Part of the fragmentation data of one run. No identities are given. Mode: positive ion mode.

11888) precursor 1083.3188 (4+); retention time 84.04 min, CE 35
Strong (above 25% of base peak):
1305.0789 / 1247.5094 / 917.2555 / 918.0856 / 1248.2742 / 1271.6013
Weak (below 25%):
851.6874 / 1334.7216 / 415.3040 / 852.4252 / 1377.6600 / 1248.8805 / 1117.6394 / 1334.0946

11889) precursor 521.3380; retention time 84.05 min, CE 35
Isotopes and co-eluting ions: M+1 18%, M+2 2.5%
Strong (above 25% of base peak):
503.4125 / 185.0822
Weak (below 25%):
184.2297

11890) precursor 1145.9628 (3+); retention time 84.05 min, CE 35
Strong (above 25% of base peak):
1472.5706 / 1455.0281 / 1830.5437 / 1060.1479 / 1192.4365 / 1376.9907 / 1498.9706 / 443.1671 / 1048.7139 / 1296.4293 / 1127.3446 / 1583.6696 / 773.5871 / 968.1760

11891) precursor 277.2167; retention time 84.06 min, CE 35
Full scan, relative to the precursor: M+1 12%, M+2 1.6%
Strong (above 25% of base peak):
135.0438 / 149.0910 / 259.2624 / 235.1668 / 241.2689 / 163.1000 / 221.0986 / 120.9963
Weak (below 25%):
161.0572 / 231.1809 / 195.1224 / 107.0200 / 92.9753 / 175.0664

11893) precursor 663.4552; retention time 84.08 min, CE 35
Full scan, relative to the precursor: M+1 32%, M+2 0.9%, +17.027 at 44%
Strong (above 25% of base peak):
607.3705 / 551.3741
Weak (below 25%):
495.3773

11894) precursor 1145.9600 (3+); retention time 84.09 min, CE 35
Strong (above 25% of base peak):
1296.3960 / 1222.0804 / 1473.2865 / 827.1667 / 1062.7502 / 1378.2291 / 1120.1758 / 1530.3317 / 1119.3455
Weak (below 25%):
1422.4885 / 1222.6877 / 1455.1865 / 1314.2308 / 1311.9651

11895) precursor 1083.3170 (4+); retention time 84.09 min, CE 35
Strong (above 25% of base peak):
1248.1194 / 917.6580 / 1305.4558 / 1304.7893 / 916.8706 / 1247.1449 / 1271.7910 / 415.0785
Weak (below 25%):
515.3776 / 851.1482 / 918.6034 / 852.0747 / 1313.5017 / 1334.2500

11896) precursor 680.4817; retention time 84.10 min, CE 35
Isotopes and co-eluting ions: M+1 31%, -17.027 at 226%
Strong (above 25% of base peak):
662.5410 / 520.4755 / 661.6050 / 519.6021
Weak (below 25%):
333.4019 / 549.0869 / 551.9481 / 447.2668 / 301.1910 / 385.9991 / 566.7410 / 445.4851 / 369.3799 / 488.2308

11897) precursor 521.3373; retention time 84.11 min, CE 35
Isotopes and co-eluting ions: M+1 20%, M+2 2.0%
Strong (above 25% of base peak):
503.4601 / 185.0373

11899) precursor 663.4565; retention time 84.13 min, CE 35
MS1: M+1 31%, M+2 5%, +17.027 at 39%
Strong (above 25% of base peak):
607.3640 / 551.3672

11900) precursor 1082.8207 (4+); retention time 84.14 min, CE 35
Strong (above 25% of base peak):
1304.4521 / 1247.8510 / 1247.0000 / 916.9657 / 917.7682 / 1271.1444
Weak (below 25%):
1333.8993 / 852.2994 / 515.2883 / 1377.2321 / 1305.1451 / 415.3920 / 851.0427 / 1312.7493

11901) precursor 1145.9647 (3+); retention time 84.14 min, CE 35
Strong (above 25% of base peak):
1296.8226 / 1295.9895 / 1473.3285 / 1193.0541 / 1062.3267 / 968.8264 / 1123.2212 / 1221.4697 / 1005.1870
Weak (below 25%):
924.9773 / 845.6990 / 1127.9390 / 1474.0719 / 1422.1747

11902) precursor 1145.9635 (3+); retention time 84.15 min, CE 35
Strong (above 25% of base peak):
1296.1226 / 1473.1713 / 969.1149 / 1221.9204 / 1005.1039 / 1377.8434 / 1572.6627
Weak (below 25%):
827.3459 / 1127.6417 / 1471.9886 / 1193.2448 / 1508.0143 / 643.6062 / 1297.7325

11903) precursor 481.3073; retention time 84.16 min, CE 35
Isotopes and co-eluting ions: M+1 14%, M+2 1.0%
Strong (above 25% of base peak):
339.4048

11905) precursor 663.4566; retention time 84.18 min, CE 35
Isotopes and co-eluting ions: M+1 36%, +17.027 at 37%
Strong (above 25% of base peak):
607.3452 / 551.3117
Weak (below 25%):
495.3767

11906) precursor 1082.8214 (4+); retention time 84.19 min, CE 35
Strong (above 25% of base peak):
1304.6309 / 1247.0923 / 917.8032 / 916.8810 / 1247.8284 / 851.4932
Weak (below 25%):
1271.3807 / 415.3069 / 1313.8168 / 1312.8511 / 1328.0979 / 1117.4210 / 1333.9430 / 1238.7808

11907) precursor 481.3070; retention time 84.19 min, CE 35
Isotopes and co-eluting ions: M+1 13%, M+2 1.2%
Strong (above 25% of base peak):
339.3616
Weak (below 25%):
463.2763

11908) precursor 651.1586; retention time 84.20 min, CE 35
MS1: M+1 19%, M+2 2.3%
Strong (above 25% of base peak):
271.0902 / 519.2228
Weak (below 25%):
433.1625 / 565.2140

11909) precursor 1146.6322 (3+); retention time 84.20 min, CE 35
Strong (above 25% of base peak):
1296.8341 / 969.4224 / 1378.7030 / 1473.3701 / 1193.2107 / 1456.0198 / 1223.3472 / 875.9930 / 993.3165 / 1005.9048 / 1499.4779 / 1312.6042 / 1426.6761 / 1063.1279

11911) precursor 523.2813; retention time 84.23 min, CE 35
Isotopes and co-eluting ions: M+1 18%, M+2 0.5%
Strong (above 25% of base peak):
337.3633
Weak (below 25%):
505.3716 / 504.4977

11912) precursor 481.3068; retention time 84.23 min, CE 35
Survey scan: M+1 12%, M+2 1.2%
Strong (above 25% of base peak):
339.3977
Weak (below 25%):
463.3487

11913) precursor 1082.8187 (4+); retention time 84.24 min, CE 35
Strong (above 25% of base peak):
1247.2395 / 1304.4182 / 916.9420 / 1305.0681 / 917.8503 / 1333.8827 / 1271.2555
Weak (below 25%):
1248.2543 / 1117.4092 / 515.5052 / 786.1567 / 415.3469 / 851.7897 / 1313.6210

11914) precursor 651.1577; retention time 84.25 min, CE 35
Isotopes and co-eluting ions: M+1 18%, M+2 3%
Strong (above 25% of base peak):
271.0716 / 519.2121

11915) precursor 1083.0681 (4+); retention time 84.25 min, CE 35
Strong (above 25% of base peak):
1247.0272 / 1247.8287 / 917.7052 / 916.9353 / 1305.2148 / 1271.5709 / 1304.4463 / 851.7130 / 415.3188
Weak (below 25%):
1238.6573 / 852.7467 / 1334.4226 / 860.2338 / 1561.8229

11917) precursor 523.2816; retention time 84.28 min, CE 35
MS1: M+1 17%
Strong (above 25% of base peak):
337.3544
Weak (below 25%):
505.4434 / 504.6669

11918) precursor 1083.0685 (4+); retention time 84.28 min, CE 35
Strong (above 25% of base peak):
1247.4955 / 917.2992 / 1305.2327 / 1304.5071 / 852.1487
Weak (below 25%):
1248.4053 / 415.3228 / 1334.0486 / 918.1467 / 1314.0128 / 1238.7190 / 1271.5402 / 515.3977 / 1040.5168

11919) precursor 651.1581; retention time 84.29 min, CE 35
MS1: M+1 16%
Strong (above 25% of base peak):
271.0518 / 519.2236
Weak (below 25%):
565.1015 / 433.1425 / 632.7618

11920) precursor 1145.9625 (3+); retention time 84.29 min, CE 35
Strong (above 25% of base peak):
1193.0195 / 1221.9369 / 1004.8190 / 1313.4789 / 1530.4711 / 1005.5024 / 1061.8240 / 826.6343 / 923.9380 / 569.4366 / 1377.7251 / 1199.2086 / 1128.8096 / 1127.1537

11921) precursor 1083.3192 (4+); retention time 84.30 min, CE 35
Strong (above 25% of base peak):
1305.1891 / 1247.5273 / 917.6383 / 1248.4460 / 1334.2834 / 1271.6329
Weak (below 25%):
415.3575 / 851.2905 / 916.8723 / 852.3792 / 515.3579 / 1249.1183 / 918.5969 / 786.2625

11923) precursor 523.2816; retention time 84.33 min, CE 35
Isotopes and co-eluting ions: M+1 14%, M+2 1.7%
Strong (above 25% of base peak):
337.3826
Weak (below 25%):
505.3393 / 504.4952

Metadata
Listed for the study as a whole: Petroselinum crispum, blank sample
MS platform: LTQ-FT (Thermo Fisher Scientific)
Sample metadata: tissue: shoot; treatment: cultivation shelf grown, 15N labeled; cultivar: Paramount
Study: LC-MS analysis of parsley
Repository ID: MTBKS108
